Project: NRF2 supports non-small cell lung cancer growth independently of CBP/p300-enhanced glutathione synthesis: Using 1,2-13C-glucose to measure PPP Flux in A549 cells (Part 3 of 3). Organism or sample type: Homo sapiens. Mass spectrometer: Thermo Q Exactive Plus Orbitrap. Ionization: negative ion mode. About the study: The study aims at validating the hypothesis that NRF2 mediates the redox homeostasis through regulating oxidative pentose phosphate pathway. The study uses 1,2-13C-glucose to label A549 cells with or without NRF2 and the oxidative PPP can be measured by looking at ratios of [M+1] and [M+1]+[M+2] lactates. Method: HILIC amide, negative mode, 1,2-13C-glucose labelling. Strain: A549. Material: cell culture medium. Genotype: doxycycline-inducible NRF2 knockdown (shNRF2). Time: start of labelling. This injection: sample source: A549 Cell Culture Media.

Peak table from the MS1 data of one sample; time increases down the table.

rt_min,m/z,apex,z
6.20,383.317,1.1e5,-
6.20,60.014,7.9e4,-
6.20,94.979,9.8e5,-
6.20,60.001,1.2e5,-
6.20,136.051,8.6e4,-
6.21,83.024,9.3e5,-
6.21,65.013,8.7e5,-
6.21,68.013,3.6e5,-
6.21,122.035,9.7e4,-
6.21,374.992,3.6e5,-
6.21,96.976,1.0e5,-
6.21,148.051,8.4e4,-
6.22,142.016,9.6e4,-
6.23,116.933,3.6e5,-
6.23,60.031,1.4e5,-
6.23,125.899,1.7e5,-
6.25,155.063,8.3e4,-
6.25,94.979,9.6e5,-
6.25,383.066,1.3e5,-
6.26,145.086,6.5e4,-
6.28,122.035,9.0e4,-
6.29,117.927,9.4e5,-
6.29,65.013,8.9e5,-
6.29,112.954,2.8e5,-
6.29,377.062,2.4e5,-
6.29,243.368,6.4e4,-
6.29,125.899,2.0e5,-
6.29,154.939,8.2e4,-
6.30,377.731,7.6e4,-
6.32,125.899,2.2e5,-
6.32,155.063,8.6e4,-
6.33,102.018,1.1e5,-
6.33,106.040,4.1e5,-
6.33,68.013,3.2e5,-
6.33,75.007,2.1e5,-
6.33,61.032,6.2e4,-
6.34,282.795,6.9e4,-
6.34,134.046,2.5e5,-
6.34,165.021,6.9e4,-
6.34,116.923,6.6e4,-
